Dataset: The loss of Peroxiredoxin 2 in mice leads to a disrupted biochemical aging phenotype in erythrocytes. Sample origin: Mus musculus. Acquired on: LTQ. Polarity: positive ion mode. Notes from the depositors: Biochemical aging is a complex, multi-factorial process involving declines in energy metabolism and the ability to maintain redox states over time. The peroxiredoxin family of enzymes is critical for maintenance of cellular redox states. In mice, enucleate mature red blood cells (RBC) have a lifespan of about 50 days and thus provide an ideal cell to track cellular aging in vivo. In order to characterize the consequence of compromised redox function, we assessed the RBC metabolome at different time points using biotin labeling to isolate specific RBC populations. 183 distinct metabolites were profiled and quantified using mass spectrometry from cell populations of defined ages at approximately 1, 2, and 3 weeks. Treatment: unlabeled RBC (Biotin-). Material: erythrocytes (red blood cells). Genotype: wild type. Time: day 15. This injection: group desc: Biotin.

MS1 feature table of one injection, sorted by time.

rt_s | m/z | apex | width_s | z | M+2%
268 | 348.2 | 1.8e4 | 2 | - | -
268 | 352.3 | 1.3e4 | 2 | - | -
268 | 484.4 | 1.0e4 | 3 | - | -
269 | 411.8 | 7.8e4 | 20 | - | -
269 | 160.2 | 2.3e4 | 76 | - | -
269 | 264.1 | 1.2e4 | 8 | - | -
270 | 220.1 | 4.1e4 | 2 | - | -
270 | 192.1 | 3.1e4 | 8 | - | -
270 | 453.0 | 1.5e4 | 3 | - | -
270 | 434.3 | 9.8e3 | 2 | - | -
270 | 177.0 | 4.4e4 | 67 | - | -
270 | 475.3 | 4.1e4 | 2 | 1 | -
270 | 826.7 | 4.1e4 | 2 | 1 | -
270 | 470.2 | 2.6e4 | 3 | 1 | 19
270 | 433.3 | 1.8e4 | 3 | - | -
270 | 403.5 | 1.7e4 | 5 | 1 | -
270 | 538.8 | 1.3e4 | 3 | - | -
270 | 523.0 | 1.3e4 | 5 | - | -
270 | 524.1 | 1.2e4 | 2 | - | -
270 | 491.1 | 1.1e4 | 3 | 1 | -
270 | 546.5 | 1.6e4 | 3 | - | -
270 | 805.8 | 1.4e4 | 3 | 1 | -
270 | 252.1 | 1.3e4 | 20 | - | -
270 | 540.2 | 9.9e3 | 2 | - | -
271 | 175.0 | 5.6e4 | 81 | - | -
271 | 408.3 | 2.2e4 | 6 | - | -
271 | 504.3 | 1.3e4 | 3 | - | -
271 | 334.3 | 1.2e4 | 3 | - | -
271 | 503.5 | 1.1e4 | 4 | - | -
272 | 519.4 | 1.8e4 | 2 | - | -
272 | 521.8 | 1.1e4 | 4 | - | -
272 | 377.3 | 1.0e4 | 2 | - | -
272 | 148.3 | 3.7e4 | 78 | - | -
272 | 289.2 | 1.5e4 | 6 | - | -
272 | 336.5 | 1.4e4 | 7 | - | -
272 | 529.0 | 1.3e4 | 2 | - | -
272 | 291.1 | 1.3e4 | 8 | - | -
272 | 806.2 | 9.9e3 | 5 | - | -
272 | 236.0 | 4.2e4 | 2 | - | -
272 | 214.2 | 4.0e4 | 3 | - | -
272 | 290.2 | 2.3e4 | 2 | - | -
272 | 337.1 | 1.5e4 | 10 | - | -
272 | 292.2 | 1.4e4 | 5 | - | -
273 | 384.3 | 1.8e4 | 6 | - | -
273 | 453.3 | 1.3e4 | 2 | - | -
273 | 126.2 | 1.2e4 | 22 | - | -
274 | 233.2 | 4.5e4 | 3 | - | -
275 | 210.1 | 8.0e4 | 2 | - | -
275 | 232.1 | 4.5e4 | 4 | - | -
275 | 551.0 | 1.4e4 | 2 | - | -
275 | 625.5 | 1.0e4 | 3 | - | -
275 | 122.3 | 1.0e4 | 12 | - | -
275 | 208.2 | 4.2e4 | 17 | - | -
275 | 433.3 | 1.6e4 | 2 | - | -
275 | 144.2 | 1.6e4 | 16 | - | -
275 | 132.2 | 1.5e4 | 25 | - | -
275 | 238.3 | 1.5e4 | 4 | - | -
275 | 319.2 | 1.4e4 | 7 | - | -
275 | 296.1 | 1.3e4 | 7 | - | -
275 | 416.3 | 1.2e4 | 11 | - | -
275 | 620.0 | 1.1e4 | 4 | - | -
275 | 565.5 | 9.7e3 | 2 | - | -
275 | 104.2 | 4.6e4 | 2 | - | -
275 | 295.2 | 2.4e4 | 2 | - | -
275 | 327.3 | 2.0e4 | 5 | - | -
275 | 432.5 | 1.3e4 | 2 | - | -
275 | 447.3 | 1.3e4 | 5 | - | -
275 | 365.2 | 1.1e4 | 2 | - | -
276 | 391.1 | 8.0e4 | 2 | 1 | -
276 | 536.2 | 4.3e4 | 2 | 1 | -
276 | 373.2 | 3.9e4 | 2 | 1 | -
276 | 155.1 | 3.7e4 | 49 | - | -
276 | 393.2 | 3.1e4 | 4 | - | -
276 | 372.3 | 2.9e4 | 3 | - | -
276 | 387.4 | 2.6e4 | 3 | - | -
276 | 465.3 | 1.8e4 | 3 | - | -
276 | 413.3 | 1.6e4 | 7 | - | -
276 | 375.2 | 1.6e4 | 2 | - | -
276 | 573.1 | 1.5e4 | 2 | - | -
276 | 578.2 | 1.3e4 | 3 | - | -
276 | 574.4 | 1.2e4 | 3 | - | -
276 | 570.5 | 1.2e4 | 3 | - | -
276 | 458.1 | 9.6e3 | 2 | - | -
276 | 388.1 | 4.8e4 | 2 | - | -
276 | 285.2 | 2.5e4 | 4 | - | -
276 | 584.1 | 2.5e4 | 2 | - | -
276 | 286.1 | 2.2e4 | 8 | - | -
276 | 275.2 | 1.6e4 | 12 | - | -
276 | 306.1 | 1.6e4 | 5 | - | -
276 | 567.1 | 1.5e4 | 2 | - | -
276 | 326.3 | 1.4e4 | 14 | - | -
276 | 456.1 | 1.1e4 | 4 | - | -
276 | 588.1 | 1.1e4 | 2 | 1 | -
276 | 381.3 | 1.0e4 | 12 | - | -
276 | 284.2 | 4.0e4 | 2 | - | -
276 | 312.2 | 3.0e4 | 2 | - | -
276 | 371.2 | 1.2e4 | 3 | - | -
276 | 577.3 | 1.0e4 | 2 | - | -
277 | 115.2 | 2.0e4 | 26 | - | -
277 | 428.2 | 1.4e4 | 5 | - | -
277 | 522.4 | 1.3e4 | 3 | - | -
277 | 594.9 | 1.1e4 | 2 | - | -
277 | 338.2 | 3.0e4 | 3 | - | -
277 | 328.2 | 2.0e4 | 7 | - | -
277 | 650.0 | 1.9e4 | 2 | 1 | 26
277 | 222.2 | 1.9e4 | 4 | - | -
277 | 360.2 | 1.8e4 | 2 | - | -
277 | 398.2 | 1.6e4 | 5 | - | -
277 | 590.2 | 1.3e4 | 4 | 1 | -
277 | 470.3 | 1.2e4 | 2 | - | -
277 | 444.1 | 1.2e4 | 4 | - | -
278 | 337.2 | 6.7e4 | 3 | - | -
278 | 313.2 | 6.4e4 | 2 | - | -
278 | 606.0 | 3.0e4 | 3 | 1 | -
278 | 416.1 | 2.5e4 | 2 | - | -
278 | 646.0 | 2.1e4 | 2 | - | -
278 | 644.9 | 2.1e4 | 3 | - | -
278 | 422.0 | 2.1e4 | 2 | - | -
278 | 408.4 | 2.1e4 | 6 | - | -
278 | 729.8 | 1.8e4 | 1 | 1 | -
278 | 322.3 | 1.8e4 | 5 | - | -
278 | 608.5 | 1.5e4 | 3 | 1 | -
278 | 643.1 | 1.5e4 | 2 | - | -
278 | 415.2 | 1.3e4 | 4 | - | -
278 | 597.5 | 1.2e4 | 2 | - | -
278 | 414.3 | 1.2e4 | 4 | - | -
278 | 602.3 | 1.1e4 | 4 | - | -
278 | 267.2 | 3.4e4 | 2 | - | -
278 | 309.2 | 1.5e4 | 6 | - | -
278 | 620.4 | 1.5e4 | 2 | 1 | 30
278 | 345.2 | 1.4e4 | 3 | - | -
278 | 607.4 | 1.4e4 | 3 | - | -
278 | 439.2 | 1.3e4 | 10 | - | -
278 | 413.9 | 1.2e4 | 4 | - | -
278 | 423.2 | 1.2e4 | 3 | - | -
278 | 618.2 | 9.8e3 | 2 | - | -
278 | 419.2 | 3.1e4 | 35 | - | -
278 | 261.2 | 3.0e4 | 4 | - | -
278 | 302.1 | 1.5e4 | 6 | - | -
278 | 353.2 | 1.2e4 | 6 | - | -
279 | 409.3 | 2.9e4 | 9 | - | -
279 | 352.2 | 1.6e4 | 3 | - | -
279 | 368.3 | 1.3e4 | 11 | - | -
279 | 634.6 | 1.1e4 | 4 | - | -
279 | 404.3 | 1.0e4 | 7 | - | -
279 | 631.2 | 1.7e4 | 2 | 1 | -
279 | 140.2 | 1.5e4 | 10 | - | -
279 | 467.4 | 1.5e4 | 3 | - | -
279 | 626.3 | 1.3e4 | 2 | - | -
279 | 628.2 | 1.1e4 | 4 | - | -
280 | 639.1 | 1.8e4 | 2 | - | -
280 | 640.3 | 1.2e4 | 2 | - | -
280 | 307.9 | 1.1e4 | 3 | - | -
280 | 362.2 | 1.1e4 | 6 | - | -
280 | 356.2 | 9.9e3 | 9 | - | -
280 | 539.3 | 9.7e3 | 2 | - | -
280 | 647.3 | 9.6e3 | 3 | - | -
280 | 484.2 | 1.6e4 | 3 | - | -
280 | 632.9 | 1.1e4 | 2 | - | -
280 | 661.2 | 1.8e4 | 2 | - | -
280 | 658.7 | 1.3e4 | 3 | - | -
280 | 342.2 | 1.3e4 | 2 | - | -
280 | 662.3 | 1.3e4 | 3 | - | -
280 | 532.4 | 1.2e4 | 2 | - | -
281 | 245.1 | 6.6e4 | 2 | - | -
281 | 241.1 | 4.9e4 | 3 | - | -
281 | 239.9 | 3.4e4 | 2 | - | -
281 | 663.4 | 1.9e4 | 3 | - | -
281 | 263.1 | 1.7e4 | 9 | - | -
281 | 542.5 | 1.7e4 | 3 | - | -
281 | 317.2 | 1.7e4 | 4 | - | -
281 | 250.2 | 1.4e4 | 9 | - | -
281 | 806.5 | 1.2e4 | 4 | - | -
281 | 652.4 | 1.1e4 | 3 | - | -
281 | 666.4 | 9.7e3 | 2 | - | -
281 | 683.0 | 2.9e4 | 2 | - | -
281 | 541.3 | 2.5e4 | 3 | - | -
281 | 412.9 | 2.2e4 | 19 | - | -
281 | 339.2 | 1.7e4 | 5 | - | -
281 | 674.6 | 1.5e4 | 3 | - | -
281 | 673.5 | 1.5e4 | 2 | - | -
281 | 534.2 | 1.2e4 | 5 | - | -
281 | 538.2 | 9.9e3 | 7 | - | -
281 | 393.2 | 9.7e3 | 5 | - | -
282 | 694.1 | 4.0e4 | 2 | 1 | -
282 | 494.1 | 1.8e4 | 2 | - | -
282 | 403.3 | 1.7e4 | 3 | - | -
282 | 551.3 | 1.6e4 | 3 | - | -
282 | 351.2 | 1.1e4 | 7 | - | -
282 | 350.2 | 9.7e3 | 5 | - | -
282 | 559.0 | 4.3e4 | 2 | - | -
282 | 560.0 | 4.0e4 | 2 | - | -
282 | 696.6 | 2.9e4 | 3 | - | -
282 | 550.2 | 2.6e4 | 3 | - | -
282 | 404.0 | 1.9e4 | 3 | - | -
282 | 248.1 | 1.5e4 | 9 | - | -
282 | 425.3 | 1.4e4 | 3 | - | -
282 | 681.5 | 1.3e4 | 3 | - | -
282 | 428.1 | 1.2e4 | 4 | - | -
282 | 691.0 | 1.0e4 | 3 | - | -
